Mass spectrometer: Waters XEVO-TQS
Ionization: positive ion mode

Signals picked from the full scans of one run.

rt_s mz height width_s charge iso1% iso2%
378 568.328 3.6e7 8 - - -
378 568.072 3.6e7 8 - - -
378 613.080 3.6e7 10 - - -
378 568.392 3.4e7 8 - - -
378 655.847 3.4e7 8 - - -
378 514.292 3.4e7 6 - - -
378 514.228 3.3e7 6 - - -
378 568.584 3.3e7 8 - - -
378 657.320 3.2e7 12 - - -
378 567.944 3.2e7 8 - - -
378 568.520 3.2e7 8 - - -
378 657.256 3.2e7 8 - - -
378 568.840 3.0e7 12 - - -
378 568.648 3.0e7 10 - - -
378 568.904 2.8e7 8 - - -
378 568.712 2.6e7 8 - - -
378 146.238 1.6e7 18 - - -
380 146.558 7.7e7 67 - - -
380 147.326 7.2e7 18 - - -
380 146.494 6.8e7 67 - - -
380 147.390 5.2e7 16 - - -
380 59.395 2.9e7 14 - - -
380 144.316 2.4e7 14 - - -
380 146.366 2.3e7 22 - - -
380 146.302 1.9e7 16 - - -
380 146.174 1.7e7 27 - - -
380 56.001 1.7e7 14 - - -
380 145.597 1.5e7 16 - - -
380 145.661 1.4e7 18 - - -
382 147.070 9.4e7 88 - - -
382 146.878 9.4e7 67 - - -
382 146.750 9.0e7 88 - - -
382 146.942 8.9e7 90 - - -
382 147.198 8.4e7 88 - - -
382 59.011 5.4e7 16 - - -
382 59.139 5.3e7 14 - - -
382 58.883 5.0e7 14 - - -
382 58.819 4.7e7 16 - - -
382 59.203 4.6e7 14 - - -
382 59.267 4.2e7 14 - - -
382 58.627 3.9e7 14 - - -
382 147.454 3.1e7 14 - - -
382 58.499 1.8e7 20 - - -
382 59.715 1.8e7 24 - - -
382 59.972 1.7e7 16 - - -
382 59.844 1.6e7 20 - - -
382 144.252 1.5e7 14 - - -
382 59.779 1.5e7 16 - - -
382 146.110 1.5e7 39 - - -
382 145.789 1.4e7 22 - - -
384 235.827 1.0e7 12 - - -
384 236.147 1.0e7 12 - - -
384 234.098 1.0e7 12 - - -
384 227.246 8.0e6 12 - - -
386 289.808 2.9e7 10 - - -
386 234.034 9.6e6 12 - - -
386 235.891 8.8e6 10 - - -
386 235.699 6.8e6 10 - - -
388 289.487 9.3e7 12 - - -
388 288.975 9.2e7 12 - - -
388 289.551 9.0e7 12 - - -
388 287.694 8.1e7 10 - - -
388 289.615 7.3e7 10 - - -
388 289.679 5.2e7 10 - - -
388 289.743 3.3e7 10 - - -
388 233.714 1.0e7 10 - - -
388 226.798 8.4e6 8 - - -
391 233.842 1.1e7 12 - - -
391 227.374 8.8e6 10 - - -
391 279.242 8.0e6 8 - - -
391 233.585 7.7e6 10 - - -
393 218.729 9.9e6 29 - - -
393 226.926 6.7e6 8 - - -
399 656.039 9.3e7 14 - - -
399 655.975 8.9e7 18 - - -
399 657.832 8.6e7 16 - - -
399 656.295 8.5e7 14 - - -
399 656.167 8.0e7 20 - - -
399 656.231 7.3e7 18 - - -
399 658.472 6.5e7 18 - - -
399 658.088 6.0e7 16 - - -
399 658.216 5.9e7 16 - - -
399 659.496 4.7e7 12 - - -
399 659.560 4.6e7 12 - - -
399 659.816 3.3e7 12 - - -
399 363.636 3.3e7 12 - - -
399 654.311 2.8e7 10 - - -
399 58.563 2.8e7 16 - - -
399 55.809 2.4e7 12 - - -
399 55.873 2.3e7 18 - - -
399 56.065 2.3e7 14 - - -
399 56.129 2.3e7 14 - - -
399 56.001 2.3e7 14 - - -
399 55.681 2.3e7 12 - - -
399 56.193 2.2e7 14 - - -
399 363.700 2.2e7 14 - - -
399 55.937 2.1e7 37 - - -
399 660.649 2.0e7 12 - - -
399 363.828 1.9e7 16 - - -
399 56.257 1.9e7 14 - - -
